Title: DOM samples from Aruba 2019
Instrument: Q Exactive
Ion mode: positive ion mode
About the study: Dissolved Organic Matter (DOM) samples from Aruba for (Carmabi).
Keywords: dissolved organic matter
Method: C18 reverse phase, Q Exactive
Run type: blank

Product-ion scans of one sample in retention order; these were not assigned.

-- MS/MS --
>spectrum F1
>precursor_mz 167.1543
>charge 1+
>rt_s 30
peak	Product m/z	Intensity
1	167.154	67.58
2	143.997	5.16
3	125.071	3.64
4	120.981	16.17
5	102.971	27.81
6	84.960	100.00

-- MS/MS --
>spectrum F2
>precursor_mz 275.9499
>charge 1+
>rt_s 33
peak	Product m/z	Intensity
1	270.907	20.67
2	252.934	64.16
3	252.897	19.90
4	234.960	32.13
5	234.923	100.00
6	226.917	26.03
7	224.939	24.24
8	216.951	32.86
9	214.917	35.18
10	206.928	27.71
11	196.944	35.38
12	196.907	47.09
13	178.933	21.66
14	84.960	62.21

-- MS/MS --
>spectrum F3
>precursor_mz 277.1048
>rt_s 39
peak	Product m/z	Intensity
1	277.105	100.00
2	259.115	3.62
3	248.892	3.25
4	234.961	2.59
5	230.957	26.66
6	230.881	6.37
7	212.946	29.74
8	210.951	4.26
9	140.960	2.85
10	102.971	3.35
11	90.977	3.48
12	84.960	26.00
13	82.945	23.51
14	80.948	35.64

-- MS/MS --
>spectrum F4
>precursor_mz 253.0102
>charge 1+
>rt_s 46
peak	Product m/z	Intensity
1	247.968	8.50
2	229.995	45.29
3	229.958	18.26
4	211.984	67.19
5	206.979	34.57
6	188.968	43.55
7	170.958	6.17
8	154.019	6.60
9	136.008	38.60
10	133.975	21.46
11	117.998	100.00
12	115.964	95.02
13	99.987	98.78
14	76.972	9.59

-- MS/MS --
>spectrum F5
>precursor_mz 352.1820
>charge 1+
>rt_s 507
peak	Product m/z	Intensity
1	279.093	100.00
2	270.088	15.03
3	269.086	5.96
4	219.057	8.48
5	152.036	4.19
6	151.032	7.60

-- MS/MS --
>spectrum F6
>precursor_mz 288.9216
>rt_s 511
peak	Product m/z	Intensity
1	266.192	3.44
2	248.181	87.60
3	247.178	13.76
4	220.934	33.13
5	90.977	100.00

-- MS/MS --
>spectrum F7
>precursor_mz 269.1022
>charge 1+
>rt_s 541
peak	Product m/z	Intensity
1	247.045	5.59
2	245.066	100.00
3	227.055	26.71
4	169.035	22.07
5	151.024	11.71
6	91.055	4.02

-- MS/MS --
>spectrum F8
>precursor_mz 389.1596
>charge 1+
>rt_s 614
peak	Product m/z	Intensity
1	323.076	51.66
2	305.065	14.72
3	287.054	5.24
4	247.045	100.00
5	229.034	24.74
6	171.013	8.40
7	153.003	4.03
8	91.054	19.23

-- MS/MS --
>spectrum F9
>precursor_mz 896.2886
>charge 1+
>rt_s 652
peak	Product m/z	Intensity
1	429.089	12.92
2	415.036	12.78
3	359.028	32.10
4	355.069	12.28
5	344.976	13.45
6	299.095	29.10
7	299.062	100.00
8	285.010	10.07
9	281.051	15.78
10	239.095	15.66
11	225.043	21.09
12	167.055	24.33
13	149.045	18.49
14	91.058	28.00

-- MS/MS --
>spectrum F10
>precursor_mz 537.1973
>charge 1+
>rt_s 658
peak	Product m/z	Intensity
1	361.041	15.59
2	359.061	100.00
3	345.009	4.71
4	343.030	3.05
5	286.989	11.44
6	285.010	5.24
7	283.030	6.79
8	270.958	3.30
9	268.978	53.17
10	91.055	6.84

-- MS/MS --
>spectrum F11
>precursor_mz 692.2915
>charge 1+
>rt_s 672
peak	Product m/z	Intensity
1	479.031	4.17
2	437.074	24.45
3	423.022	6.19
4	385.078	41.41
5	379.053	5.74
6	361.041	100.00
7	345.010	7.65
8	344.973	4.20
9	343.029	7.49
10	304.999	5.79
11	286.989	17.68
12	285.009	13.71
13	268.978	58.11
14	91.055	4.39

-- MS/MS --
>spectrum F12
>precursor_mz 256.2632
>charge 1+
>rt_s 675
peak	Product m/z	Intensity
1	256.264	100.00
2	239.150	8.12
3	214.918	2.95
4	133.086	8.98
5	115.866	2.77
6	112.008	2.75
7	89.060	6.70

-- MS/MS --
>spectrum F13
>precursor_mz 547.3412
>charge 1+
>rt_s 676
peak	Product m/z	Intensity
1	547.337	19.74
2	519.346	8.08
3	487.320	8.22
4	463.283	10.27
5	431.258	40.80
6	407.221	31.27
7	375.195	100.00
8	351.160	10.21
9	342.272	17.46
10	319.133	54.83
11	291.137	6.23
12	263.070	11.53
13	235.075	8.53
14	89.060	7.47

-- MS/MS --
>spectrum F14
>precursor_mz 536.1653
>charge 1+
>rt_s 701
peak	Product m/z	Intensity
1	503.107	3.21
2	415.037	12.19
3	359.028	9.12
4	344.976	16.09
5	299.062	100.00
6	283.030	7.79
7	281.051	15.62
8	239.095	7.80
9	225.043	5.29
10	223.064	4.30
11	221.084	3.96
12	167.055	27.44
13	149.045	19.91
14	91.058	13.53

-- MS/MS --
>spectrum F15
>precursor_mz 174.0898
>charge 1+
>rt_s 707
peak	Product m/z	Intensity
1	174.090	100.00
2	133.063	38.04
3	111.055	6.87
4	107.048	7.78
5	106.053	4.44
6	92.038	37.89
7	84.104	3.82

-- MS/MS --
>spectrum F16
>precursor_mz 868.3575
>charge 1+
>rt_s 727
peak	Product m/z	Intensity
1	537.107	51.37
2	495.060	83.40
3	443.064	14.38
4	421.006	25.68
5	419.032	16.97
6	345.011	20.79
7	344.975	20.09
8	247.078	17.05
9	229.068	100.00
10	227.089	20.50
11	177.073	15.14
12	169.068	48.34
13	153.070	28.39
14	152.063	15.06

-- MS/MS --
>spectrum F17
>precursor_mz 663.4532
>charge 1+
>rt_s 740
peak	Product m/z	Intensity
1	663.452	5.11
2	607.391	28.32
3	551.328	47.85
4	495.266	100.00
5	439.203	68.02
6	383.141	52.29
7	327.078	36.87

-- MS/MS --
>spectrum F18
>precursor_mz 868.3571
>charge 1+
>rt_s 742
peak	Product m/z	Intensity
1	537.107	61.47
2	495.060	84.18
3	421.007	33.33
4	419.028	18.92
5	345.012	23.38
6	344.976	28.93
7	247.078	19.56
8	229.068	100.00
9	227.089	20.32
10	177.073	16.32
11	169.068	47.12
12	153.070	25.44
13	152.062	15.41
14	91.054	16.53

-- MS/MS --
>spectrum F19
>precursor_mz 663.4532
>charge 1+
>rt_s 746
peak	Product m/z	Intensity
1	663.453	3.67
2	607.391	20.74
3	551.328	41.63
4	495.266	100.00
5	439.203	65.92
6	383.140	45.48
7	327.078	29.27

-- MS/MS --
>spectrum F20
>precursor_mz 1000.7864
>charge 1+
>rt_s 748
peak	Product m/z	Intensity
1	663.454	31.35
2	607.391	55.42
3	551.329	56.74
4	495.266	100.00
5	439.203	53.47
6	383.140	29.98
7	327.078	11.69

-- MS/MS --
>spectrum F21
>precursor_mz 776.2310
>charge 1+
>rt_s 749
peak	Product m/z	Intensity
1	429.089	23.67
2	373.078	13.53
3	371.101	26.66
4	359.028	60.45
5	355.070	100.00
6	299.062	81.20
7	285.010	48.12
8	281.051	14.26
9	268.978	13.76
10	225.043	24.26
11	223.064	31.59
12	167.055	21.15
13	149.045	16.11
14	91.058	73.39

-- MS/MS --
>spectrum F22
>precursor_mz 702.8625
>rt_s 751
peak	Product m/z	Intensity
1	430.914	4.59
2	362.926	19.42
3	295.226	4.44
4	294.939	5.35
5	226.951	100.00
6	158.964	56.35
7	90.977	40.82

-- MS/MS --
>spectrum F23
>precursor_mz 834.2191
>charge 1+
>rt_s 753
peak	Product m/z	Intensity
1	429.089	22.07
2	373.082	16.46
3	371.100	18.05
4	359.028	63.33
5	355.069	100.00
6	303.019	15.26
7	299.062	85.69
8	285.010	60.74
9	281.052	11.91
10	268.978	21.31
11	225.043	37.65
12	223.063	34.28
13	167.055	19.49
14	91.058	67.77

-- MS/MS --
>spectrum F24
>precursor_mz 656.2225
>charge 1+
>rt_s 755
peak	Product m/z	Intensity
1	503.107	8.98
2	415.036	13.59
3	359.027	8.97
4	344.976	18.99
5	299.088	3.72
6	299.062	100.00
7	283.029	7.54
8	281.051	16.08
9	239.095	7.00
10	225.043	3.28
11	221.085	3.43
12	167.055	20.34
13	149.045	13.61
14	91.058	12.92

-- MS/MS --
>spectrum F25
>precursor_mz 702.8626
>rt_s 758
peak	Product m/z	Intensity
1	430.913	3.24
2	362.926	14.23
3	295.227	4.47
4	294.939	5.09
5	226.951	100.00
6	158.964	48.02
7	90.977	47.63

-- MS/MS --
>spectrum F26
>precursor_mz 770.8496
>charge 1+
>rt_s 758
peak	Product m/z	Intensity
1	430.915	7.70
2	362.926	13.93
3	226.951	100.00
4	158.964	43.33
5	90.977	31.20

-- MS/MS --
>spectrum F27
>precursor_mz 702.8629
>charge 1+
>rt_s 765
peak	Product m/z	Intensity
1	430.913	4.60
2	362.926	14.25
3	295.226	4.56
4	294.939	4.37
5	226.951	100.00
6	158.964	50.73
7	90.977	40.45

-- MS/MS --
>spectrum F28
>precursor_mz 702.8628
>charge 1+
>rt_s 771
peak	Product m/z	Intensity
1	362.926	15.84
2	294.939	4.80
3	226.951	100.00
4	158.964	56.79
5	90.977	51.61

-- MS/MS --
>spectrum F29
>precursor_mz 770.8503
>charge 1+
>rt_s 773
peak	Product m/z	Intensity
1	430.912	8.86
2	362.926	18.76
3	294.939	3.27
4	226.951	100.00
5	158.964	46.00
6	90.977	37.94

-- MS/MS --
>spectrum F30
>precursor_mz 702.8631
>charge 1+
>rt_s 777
peak	Product m/z	Intensity
1	430.914	4.30
2	377.266	4.43
3	362.926	18.88
4	294.939	4.04
5	226.951	100.00
6	158.964	47.51
7	90.977	41.82

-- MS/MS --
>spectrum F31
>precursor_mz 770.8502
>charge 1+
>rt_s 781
peak	Product m/z	Intensity
1	430.916	9.40
2	362.926	16.75
3	294.940	5.11
4	226.951	100.00
5	158.964	49.05
6	90.977	41.72

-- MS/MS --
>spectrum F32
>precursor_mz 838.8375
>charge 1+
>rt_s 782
peak	Product m/z	Intensity
1	430.914	17.40
2	362.926	29.66
3	341.307	3.28
4	294.939	5.22
5	226.951	100.00
6	158.964	41.04
7	90.977	27.47

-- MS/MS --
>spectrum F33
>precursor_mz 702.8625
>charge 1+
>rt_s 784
peak	Product m/z	Intensity
1	430.913	6.16
2	362.926	21.66
3	294.939	5.49
4	226.951	100.00
5	158.964	29.71
6	90.977	23.60

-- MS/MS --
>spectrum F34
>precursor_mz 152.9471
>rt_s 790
peak	Product m/z	Intensity
1	140.975	10.28
2	135.970	16.48
3	130.017	23.13
4	129.979	29.71
5	117.960	34.55
6	115.964	10.76
7	111.969	100.00
8	102.948	12.74
9	102.022	12.41
10	100.015	25.56
11	98.008	46.97
12	97.010	10.39
13	89.002	77.00
14	88.953	19.04

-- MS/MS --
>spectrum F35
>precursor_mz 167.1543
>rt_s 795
peak	Product m/z	Intensity
1	167.154	5.86
2	143.997	6.60
3	125.986	3.83
4	120.981	14.77
5	102.971	26.15
6	84.960	100.00
